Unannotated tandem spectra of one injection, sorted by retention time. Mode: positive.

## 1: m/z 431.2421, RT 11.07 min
431.244[22] 339.279[8] 322.803[7] 315.276[6] 241.183[6] 227.045[11] 226.022[7] 201.124[8] 201.006[5] 191.006[16] 189.923[5] 179.920[6] 169.022[100] 165.998[8] 165.156[7] 161.084[5] 161.013[6] 151.988[5] 139.010[6] 134.979[15] 112.998[97] 91.050[6]

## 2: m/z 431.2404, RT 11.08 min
431.240[21] 401.243[6] 337.267[5] 312.193[5] 273.148[9] 265.245[7] 247.232[7] 222.016[5] 208.989[5] 201.122[5] 200.027[5] 191.004[11] 173.097[5] 170.026[8] 169.021[100] 166.984[5] 162.986[5] 161.126[9] 151.007[5] 149.138[5] 112.997[73] 107.005[5]

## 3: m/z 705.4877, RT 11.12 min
705.490[100] 652.572[2] 613.340[2] 573.414[2] 431.220[2] 419.210[3] 400.223[2] 385.148[2] 379.269[5] 376.312[3] 351.237[8] 343.181[2] 341.305[2] 298.227[2] 273.215[2] 271.129[2] 259.268[2] 184.068[9] 177.104[2] 170.988[2] 168.087[2] 157.126[2]

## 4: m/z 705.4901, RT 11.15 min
705.490[100] 655.399[2] 514.870[2] 475.303[2] 431.229[2] 409.251[3] 401.213[3] 399.214[3] 379.274[4] 376.306[3] 363.156[3] 362.000[2] 361.164[2] 351.239[8] 349.202[3] 341.299[2] 313.281[2] 229.046[2] 185.008[2] 184.069[10] 177.102[2] 155.001[2]

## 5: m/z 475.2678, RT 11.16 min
475.266[100] 473.252[22] 472.357[4] 457.256[4] 443.244[8] 382.294[6] 381.289[18] 365.293[5] 343.304[5] 343.183[5] 342.297[14] 341.297[59] 340.290[4] 339.281[10] 337.206[4] 209.014[21] 169.024[6] 134.979[52] 112.994[5] 109.097[4] 105.069[3] 95.084[4]

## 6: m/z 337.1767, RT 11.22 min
265.076[25] 225.044[35] 213.033[31] 211.034[24] 199.011[35] 191.012[36] 189.009[57] 185.017[71] 184.990[38] 183.001[37] 177.022[42] 176.989[49] 174.995[43] 171.000[100] 169.023[28] 165.024[25] 157.021[29] 156.983[27] 155.008[37] 148.992[24] 140.991[30] 131.006[27]

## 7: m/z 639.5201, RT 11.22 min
361.173[42] 360.174[30] 359.175[40] 358.177[100] 356.154[31] 339.146[32] 337.179[48] 335.174[32] 301.280[31] 263.074[32] 257.257[35] 225.042[39] 221.026[34] 213.231[42] 211.025[28] 209.036[32] 203.019[34] 169.199[45] 168.015[28] 165.979[42] 151.997[29] 133.091[39]

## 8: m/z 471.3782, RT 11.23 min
471.378[100] 457.277[2] 441.248[2] 379.300[2] 342.314[6] 341.314[30] 340.297[4] 339.299[5] 337.203[1] 319.201[1] 313.287[2] 209.024[4] 187.040[3] 176.997[2] 171.042[1] 170.036[2] 169.031[20] 149.131[1] 134.987[5] 113.003[11] 109.104[2] 95.089[1]

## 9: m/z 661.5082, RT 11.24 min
661.509[100] 602.188[1] 399.262[1] 376.168[1] 359.176[5] 358.180[2] 341.320[3] 341.164[1] 337.169[1] 283.290[1] 259.252[1] 248.049[1] 231.065[1] 227.061[1] 226.020[1] 223.038[2] 219.131[1] 203.019[2] 185.013[1] 169.033[2] 133.085[1] 97.105[1]

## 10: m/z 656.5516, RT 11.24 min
448.383[23] 339.175[26] 337.184[20] 334.171[41] 303.292[22] 302.286[40] 301.284[100] 279.194[26] 257.256[43] 221.141[46] 214.238[31] 213.228[98] 177.117[40] 175.137[23] 170.207[32] 169.201[80] 161.124[24] 151.099[30] 133.092[40] 131.072[24] 117.098[24] 97.106[23]

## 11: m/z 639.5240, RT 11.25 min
369.211[21] 361.178[30] 360.188[44] 359.176[66] 358.179[100] 347.182[20] 339.291[24] 335.178[52] 334.175[24] 312.090[21] 301.283[29] 265.072[23] 229.039[29] 223.038[32] 180.035[23] 177.118[67] 169.201[100] 167.002[20] 151.998[24] 151.096[21] 133.091[33] 117.093[23]

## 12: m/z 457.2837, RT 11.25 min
457.287[91] 428.276[12] 418.116[13] 395.300[11] 343.326[31] 342.319[100] 341.318[20] 299.301[13] 268.281[15] 213.149[12] 201.173[11] 191.015[17] 188.049[16] 177.000[17] 171.036[19] 170.034[17] 169.033[74] 152.988[11] 134.985[25] 133.110[11] 115.006[14] 113.004[99]

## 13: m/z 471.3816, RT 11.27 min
471.381[100] 457.284[1] 455.267[1] 381.305[2] 379.299[1] 343.210[1] 342.321[5] 341.317[15] 340.306[1] 339.301[5] 337.212[1] 313.284[1] 285.291[1] 285.233[1] 209.027[4] 187.045[1] 170.039[2] 169.032[14] 134.987[5] 113.004[5] 111.121[1] 97.104[1]

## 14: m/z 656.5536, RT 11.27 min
656.544[17] 616.191[26] 447.380[17] 337.182[20] 334.181[18] 302.286[17] 301.285[100] 279.189[22] 278.109[16] 257.252[50] 227.065[18] 221.144[36] 213.228[76] 205.146[16] 177.120[75] 175.137[19] 169.203[60] 147.108[21] 133.091[35] 131.111[24] 117.094[31] 99.117[17]

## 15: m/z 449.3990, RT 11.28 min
447.264[16] 341.316[55] 340.307[12] 339.300[60] 337.284[5] 319.207[4] 313.288[10] 285.286[5] 265.262[4] 249.269[4] 201.135[6] 187.042[9] 177.123[4] 170.037[4] 169.033[100] 139.022[6] 136.126[5] 135.124[7] 121.107[4] 113.004[85] 109.105[6] 95.089[6]

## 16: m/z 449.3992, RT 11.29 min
447.262[6] 341.316[50] 340.299[9] 339.302[57] 337.292[7] 313.281[8] 285.282[4] 265.265[7] 187.043[7] 170.035[6] 169.032[100] 149.139[4] 135.121[6] 121.106[6] 113.004[71] 109.106[6] 107.094[4] 95.089[6] 94.994[5]

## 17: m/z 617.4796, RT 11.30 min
617.479[100] 558.027[5] 557.187[3] 540.026[9] 478.014[6] 456.013[3] 413.990[4] 393.977[5] 343.208[2] 339.161[2] 337.178[5] 336.187[3] 335.181[5] 334.172[6] 333.158[3] 289.958[2] 281.098[2] 245.949[2] 238.069[2] 225.059[2] 191.031[2] 170.999[2]

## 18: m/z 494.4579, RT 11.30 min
491.305[19] 367.333[21] 342.334[14] 341.312[21] 340.316[20] 339.308[29] 337.298[15] 283.015[13] 213.045[14] 187.043[33] 185.122[15] 184.080[15] 169.071[13] 169.032[100] 157.069[17] 156.970[20] 149.157[15] 149.026[14] 129.005[16] 121.110[17] 113.004[60] 107.092[14]

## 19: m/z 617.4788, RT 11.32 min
617.479[100] 558.030[3] 540.024[6] 478.006[3] 476.010[2] 456.005[2] 395.971[2] 339.168[2] 337.181[4] 335.175[2] 334.176[3] 333.968[1] 333.154[2] 331.963[3] 295.107[2] 291.939[1] 278.104[1] 274.943[2] 270.010[2] 245.945[2] 227.055[2] 185.020[2]

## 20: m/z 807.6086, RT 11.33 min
807.608[100] 544.219[3] 507.222[3] 495.270[4] 493.221[4] 489.197[3] 481.300[4] 480.268[3] 479.268[4] 476.289[4] 476.231[3] 475.295[12] 449.261[3] 431.264[4] 358.169[4] 356.174[5] 284.013[3] 260.973[3] 185.030[3] 169.028[4] 154.121[3] 131.118[3]

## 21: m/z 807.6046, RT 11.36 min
807.606[100] 802.314[2] 671.327[2] 637.575[2] 628.866[2] 544.201[3] 481.283[2] 480.272[3] 479.266[2] 476.298[4] 475.293[6] 358.168[3] 351.268[2] 341.312[3] 287.211[2] 266.127[2] 257.261[3] 235.992[2] 203.059[2] 191.136[2] 185.013[3] 141.100[3]

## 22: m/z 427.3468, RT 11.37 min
427.346[100] 411.281[2] 363.316[2] 314.284[7] 313.278[13] 310.087[2] 292.961[2] 222.059[2] 203.194[2] 201.030[1] 199.104[2] 196.025[2] 187.985[2] 187.073[2] 183.944[2] 169.029[9] 155.992[2] 153.131[2] 113.001[15] 109.105[3] 105.073[2] 95.088[2]

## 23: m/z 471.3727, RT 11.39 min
471.372[100] 456.281[4] 369.212[3] 343.312[4] 342.316[18] 341.310[48] 339.295[8] 313.285[3] 297.017[3] 285.277[3] 267.282[3] 209.022[4] 187.044[8] 170.030[3] 169.030[36] 163.158[3] 140.070[3] 135.122[5] 134.984[12] 113.019[6] 113.003[20] 95.094[3]

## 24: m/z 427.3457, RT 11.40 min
427.345[100] 364.658[1] 314.282[4] 313.278[7] 253.096[1] 230.023[1] 201.938[1] 187.039[2] 178.995[1] 170.197[1] 170.030[2] 169.112[1] 169.029[10] 151.021[1] 132.085[1] 126.974[1] 123.113[1] 115.956[1] 114.007[1] 113.002[12] 95.085[3] 94.990[1]

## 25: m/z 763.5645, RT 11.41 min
763.566[100] 759.577[2] 746.305[2] 591.213[2] 571.000[2] 508.177[2] 475.285[4] 466.268[2] 465.182[3] 449.194[2] 389.187[2] 357.297[2] 350.276[2] 303.004[2] 225.222[2] 199.034[2] 184.077[4] 183.120[2] 170.205[2] 169.094[2] 169.028[3] 113.006[2]

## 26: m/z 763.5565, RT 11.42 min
763.555[100] 746.600[2] 667.373[2] 641.793[2] 624.428[2] 608.066[2] 479.251[2] 467.267[2] 457.265[2] 433.251[3] 432.883[2] 341.299[2] 294.142[2] 269.048[2] 225.073[2] 210.940[2] 184.077[4] 178.116[2] 170.192[2] 169.030[4] 153.986[2] 107.050[2]

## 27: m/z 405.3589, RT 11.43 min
369.213[8] 362.307[9] 333.211[9] 261.254[8] 260.965[9] 220.099[9] 200.031[12] 190.957[8] 189.003[9] 187.994[8] 169.028[100] 162.013[9] 161.139[11] 155.973[9] 150.942[10] 139.028[8] 124.085[8] 121.019[9] 113.001[71] 98.985[11] 91.052[8] 89.950[8]

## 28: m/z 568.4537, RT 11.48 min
566.416[19] 417.324[12] 359.300[20] 341.282[15] 302.270[23] 301.260[74] 257.239[32] 255.933[12] 245.219[12] 214.210[29] 213.212[100] 191.120[27] 175.126[28] 171.201[12] 169.188[81] 139.141[13] 133.079[50] 131.105[17] 127.145[17] 117.087[31] 113.129[26] 111.116[17]

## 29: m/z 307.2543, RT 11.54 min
223.161[30] 189.156[26] 177.156[31] 173.127[69] 165.159[31] 163.143[57] 159.115[41] 149.127[67] 149.093[27] 147.113[32] 145.092[37] 135.110[38] 133.095[26] 131.080[62] 123.112[40] 123.080[28] 119.082[31] 109.098[100] 107.082[43] 105.066[38] 95.084[87] 91.053[34]

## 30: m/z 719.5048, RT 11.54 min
719.506[100] 560.989[1] 496.265[1] 443.159[1] 423.238[1] 378.255[1] 287.232[2] 267.067[1] 248.061[1] 239.244[1] 227.967[1] 184.069[2] 176.137[1] 175.133[2] 169.025[2] 165.076[1] 156.977[1] 124.999[1] 117.091[1] 112.998[2] 110.066[1] 89.052[1]

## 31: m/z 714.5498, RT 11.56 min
714.558[39] 447.350[19] 407.311[14] 389.304[20] 302.269[19] 301.265[100] 279.176[17] 258.244[22] 257.240[40] 221.130[38] 213.215[83] 177.106[51] 175.125[32] 170.199[25] 169.190[60] 161.115[17] 133.083[54] 131.103[16] 129.087[14] 127.146[17] 117.089[29] 113.129[19]

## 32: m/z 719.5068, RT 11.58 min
719.506[100] 475.275[1] 411.220[1] 396.090[1] 395.208[1] 363.270[1] 302.273[1] 301.264[2] 282.917[1] 257.246[1] 214.215[1] 206.037[1] 184.067[3] 182.971[1] 177.109[1] 175.126[1] 173.118[1] 169.189[1] 150.098[1] 132.111[1] 124.075[1] 113.134[1]

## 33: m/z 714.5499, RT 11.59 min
447.359[21] 407.333[10] 389.317[20] 302.265[10] 301.267[100] 279.173[16] 263.178[9] 257.240[33] 251.177[10] 221.131[26] 214.219[13] 213.218[79] 177.108[45] 175.128[27] 169.190[53] 169.019[12] 135.098[10] 133.082[20] 131.102[12] 117.088[41] 113.129[15] 111.115[13]

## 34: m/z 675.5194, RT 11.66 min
675.520[100] 631.837[1] 629.346[1] 451.283[1] 380.957[1] 361.191[1] 347.895[1] 325.105[1] 321.241[1] 319.282[1] 271.293[1] 258.256[1] 257.259[1] 244.050[1] 237.098[1] 218.107[1] 193.141[1] 177.114[1] 176.007[1] 170.196[1] 153.975[1] 133.091[1]

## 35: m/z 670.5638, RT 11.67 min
623.047[16] 622.045[24] 403.353[18] 301.281[14] 258.258[19] 257.255[100] 235.157[17] 214.235[8] 213.227[20] 178.126[9] 177.117[24] 175.141[13] 175.101[9] 170.202[14] 169.200[32] 161.124[9] 133.089[17] 131.108[13] 127.151[9] 113.135[11] 111.121[10] 89.061[13]

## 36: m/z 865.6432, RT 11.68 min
865.647[100] 769.284[2] 631.163[2] 593.147[2] 507.217[3] 475.287[2] 473.284[2] 439.341[2] 435.302[2] 341.317[2] 314.886[2] 313.283[2] 310.164[4] 301.290[2] 228.955[2] 214.234[3] 213.229[2] 191.022[2] 170.207[3] 169.200[2] 169.031[7] 161.126[2]

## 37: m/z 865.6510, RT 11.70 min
865.652[100] 591.131[2] 509.273[2] 509.222[2] 441.273[2] 433.296[3] 431.255[2] 384.233[2] 349.055[2] 342.316[3] 341.312[2] 313.273[3] 310.161[2] 302.288[2] 263.142[2] 258.241[2] 249.182[2] 225.050[2] 224.926[2] 213.230[3] 175.155[2] 169.034[5]

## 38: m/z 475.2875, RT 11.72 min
475.286[100] 473.269[24] 457.283[9] 413.132[7] 381.302[10] 379.283[7] 367.330[8] 363.173[7] 342.313[20] 341.311[54] 339.296[9] 307.113[13] 267.266[5] 251.053[19] 209.021[36] 187.038[7] 176.992[6] 169.029[8] 135.115[10] 134.984[32] 112.997[7] 111.118[5]

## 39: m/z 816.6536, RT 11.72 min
816.657[37] 489.192[20] 475.276[19] 457.265[30] 362.187[20] 302.287[22] 301.277[49] 265.170[41] 257.251[100] 242.958[19] 233.183[19] 228.951[19] 213.223[86] 184.069[33] 177.116[37] 175.132[22] 169.196[27] 169.034[19] 161.117[21] 129.096[19] 117.093[42] 97.103[21]

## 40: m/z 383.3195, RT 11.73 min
383.319[100] 381.311[5] 340.241[5] 339.351[6] 338.344[5] 321.323[6] 297.212[5] 283.116[5] 236.174[5] 225.022[5] 214.257[9] 212.215[7] 204.939[5] 200.997[6] 191.004[9] 171.026[7] 139.119[7] 135.117[5] 133.067[5] 125.099[8] 121.018[9] 107.087[9]

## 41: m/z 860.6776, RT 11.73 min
497.277[26] 409.263[22] 407.264[36] 406.326[31] 341.318[35] 340.303[34] 302.284[33] 301.278[44] 257.254[43] 223.168[24] 221.143[29] 213.225[47] 177.115[63] 175.132[25] 170.202[27] 169.200[59] 169.027[100] 135.099[29] 131.108[24] 117.095[43] 113.138[26] 112.999[34]

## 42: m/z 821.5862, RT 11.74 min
821.584[100] 818.642[1] 699.280[1] 698.024[1] 653.139[1] 640.863[1] 543.293[1] 497.264[3] 496.189[2] 461.285[2] 460.290[1] 459.294[1] 441.234[1] 437.183[2] 300.996[1] 268.968[1] 260.107[1] 206.209[1] 177.111[1] 169.198[2] 117.089[3] 110.074[2]

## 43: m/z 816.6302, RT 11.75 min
816.641[64] 491.384[28] 459.277[30] 341.300[18] 302.278[20] 301.266[49] 265.156[29] 258.249[30] 257.244[100] 251.176[22] 213.217[82] 184.071[22] 177.110[92] 175.132[20] 170.193[23] 169.192[53] 162.122[17] 161.115[26] 135.093[18] 133.084[33] 127.144[25] 117.089[42]

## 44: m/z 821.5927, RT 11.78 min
821.595[100] 819.489[1] 817.644[2] 748.036[1] 538.218[1] 537.221[1] 497.252[4] 495.247[3] 461.280[2] 352.718[1] 338.334[2] 309.039[1] 301.274[2] 284.976[1] 258.246[1] 225.173[1] 221.135[1] 187.075[2] 184.075[2] 177.111[1] 169.195[2] 169.029[3]

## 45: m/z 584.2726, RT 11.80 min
584.271[5] 300.148[23] 299.145[100] 297.128[8] 287.138[6] 286.137[24] 269.112[4]

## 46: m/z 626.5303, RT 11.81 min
624.045[48] 623.044[100] 559.024[16] 542.008[8] 541.018[20] 540.017[7] 478.990[10] 455.999[9] 394.977[13] 359.321[7] 341.182[8] 331.962[9] 302.276[18] 301.277[31] 257.253[17] 213.224[36] 191.131[14] 175.135[8] 169.198[51] 133.091[11] 117.092[14] 113.134[14]

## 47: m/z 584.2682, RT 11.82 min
584.268[7] 300.146[22] 299.143[100] 297.126[9] 287.138[6] 286.134[28] 227.121[5]

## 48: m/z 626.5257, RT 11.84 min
624.040[46] 623.040[100] 559.021[9] 541.016[15] 359.316[14] 302.280[11] 301.276[61] 299.139[10] 258.253[9] 257.253[23] 214.230[10] 213.224[54] 191.129[22] 175.136[12] 169.197[54] 134.086[6] 133.087[14] 131.111[8] 127.148[7] 117.093[21] 113.131[6] 111.119[13]

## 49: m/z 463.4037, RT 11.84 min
461.358[17] 461.307[46] 461.259[23] 368.330[18] 367.328[24] 357.241[20] 339.221[29] 337.185[15] 334.164[18] 332.159[15] 328.312[16] 321.217[19] 269.106[33] 252.077[17] 238.064[36] 206.065[16] 183.006[15] 169.198[22] 169.026[100] 166.001[18] 113.002[50] 103.074[34]

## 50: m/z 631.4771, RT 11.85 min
631.477[100] 324.216[1] 300.135[1] 299.133[1] 169.030[1]

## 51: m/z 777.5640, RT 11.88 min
777.564[100] 498.257[1] 497.253[5] 496.238[1] 495.240[2] 481.263[1] 475.323[1] 301.267[1] 300.991[2] 288.975[1] 286.979[2] 280.969[1] 270.960[1] 268.970[2] 268.912[1] 257.242[1] 242.952[1] 214.220[1] 213.226[1] 186.931[1] 184.074[2] 169.194[2]

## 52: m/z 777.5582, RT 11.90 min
777.556[100] 497.253[2] 495.232[1] 475.274[1] 341.301[1] 312.993[1] 301.269[1] 300.996[1] 286.974[1] 284.985[1] 284.960[1] 282.977[1] 268.964[1] 266.970[1] 258.248[1] 244.946[1] 242.956[1] 213.220[1] 184.066[1] 177.108[1] 134.091[1] 113.131[1]

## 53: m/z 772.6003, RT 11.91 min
772.607[41] 491.236[16] 447.359[23] 302.274[38] 301.270[100] 268.967[14] 258.249[20] 257.244[97] 222.139[15] 221.134[41] 214.225[26] 213.218[90] 177.109[47] 175.130[51] 175.095[19] 169.193[100] 161.116[23] 151.094[13] 133.083[35] 131.103[14] 117.090[38] 113.130[23]

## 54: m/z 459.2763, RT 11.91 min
459.281[100] 457.260[17] 436.995[16] 430.263[17] 403.175[23] 402.258[18] 372.081[17] 367.317[36] 365.292[36] 336.165[16] 273.262[18] 249.186[20] 191.005[65] 177.110[20] 172.032[16] 170.021[28] 169.025[87] 158.975[18] 134.979[52] 134.087[17] 112.999[73] 102.074[19]

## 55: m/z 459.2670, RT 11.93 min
459.270[100] 457.252[10] 427.247[16] 367.307[13] 365.291[13] 333.203[13] 333.171[18] 327.210[13] 314.969[11] 297.005[10] 289.159[18] 239.055[11] 190.999[15] 180.001[10] 177.114[10] 169.019[32] 161.122[10] 133.084[13] 116.973[10] 112.998[49] 109.066[11] 71.053[10]

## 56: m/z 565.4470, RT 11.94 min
529.483[32] 333.172[22] 283.252[51] 265.245[100] 257.236[48] 248.231[21] 247.232[77] 209.187[27] 185.151[21] 177.157[22] 177.114[26] 163.143[32] 153.120[21] 149.126[32] 135.114[39] 131.106[24] 125.128[35] 121.095[20] 117.086[22] 111.113[40] 107.083[21] 97.098[33]

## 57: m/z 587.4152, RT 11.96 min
587.416[100] 301.137[7] 300.124[9] 299.122[40] 288.127[2] 287.115[2] 286.113[5] 271.131[2] 271.089[3] 227.105[2]

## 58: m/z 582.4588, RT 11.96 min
569.193[5] 315.272[10] 300.124[18] 299.122[100] 297.106[12] 287.120[8] 286.114[32] 271.092[6] 269.087[6] 258.234[7] 257.231[19] 227.106[7] 226.097[5] 169.183[6] 131.098[6]

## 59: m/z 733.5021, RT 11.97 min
733.500[100] 731.574[1] 536.373[1] 493.223[1] 405.321[1] 366.710[1] 346.297[1] 326.883[1] 321.226[1] 292.195[1] 287.117[1] 258.237[1] 257.228[2] 192.975[1] 184.064[3] 177.102[1] 169.185[1] 169.018[2] 158.083[1] 150.109[1] 133.074[1] 131.094[1]

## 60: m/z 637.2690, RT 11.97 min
637.264[29] 633.446[4] 583.212[9] 582.290[6] 582.211[30] 581.209[100] 526.155[12] 525.149[34] 470.097[4] 469.084[20] 394.064[11] 393.065[44] 338.010[9] 337.005[54] 295.094[9] 240.037[5] 239.037[9] 227.035[5] 190.155[4] 189.155[5] 163.006[5] 147.109[8]

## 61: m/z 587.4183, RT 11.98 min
587.419[100] 302.137[1] 301.138[5] 300.126[7] 299.123[19] 288.128[1] 287.117[2] 286.113[1] 271.138[1]

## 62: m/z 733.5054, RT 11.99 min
733.504[100] 731.301[1] 731.251[1] 694.361[1] 581.209[1] 542.919[1] 516.384[1] 431.966[1] 431.252[1] 404.215[1] 394.981[1] 377.273[1] 375.022[1] 325.205[1] 258.235[2] 257.237[1] 221.120[1] 185.065[1] 184.065[4] 178.113[1] 169.017[1] 136.117[1]

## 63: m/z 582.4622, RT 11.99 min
316.275[9] 315.271[20] 301.135[6] 300.129[20] 299.124[100] 297.110[11] 287.121[9] 286.116[29] 271.128[9] 271.096[5] 269.090[8] 258.235[11] 257.235[29] 235.133[7] 227.107[10] 213.209[8] 211.076[7] 205.140[5] 175.123[5] 169.184[10] 147.097[8] 131.102[7]

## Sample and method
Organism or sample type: Homo sapiens
Acquired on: maXis
Method: aqueous extract, maXis
Material: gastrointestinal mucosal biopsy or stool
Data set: Human dataset
Tags: Human, Gastrointestinal tract
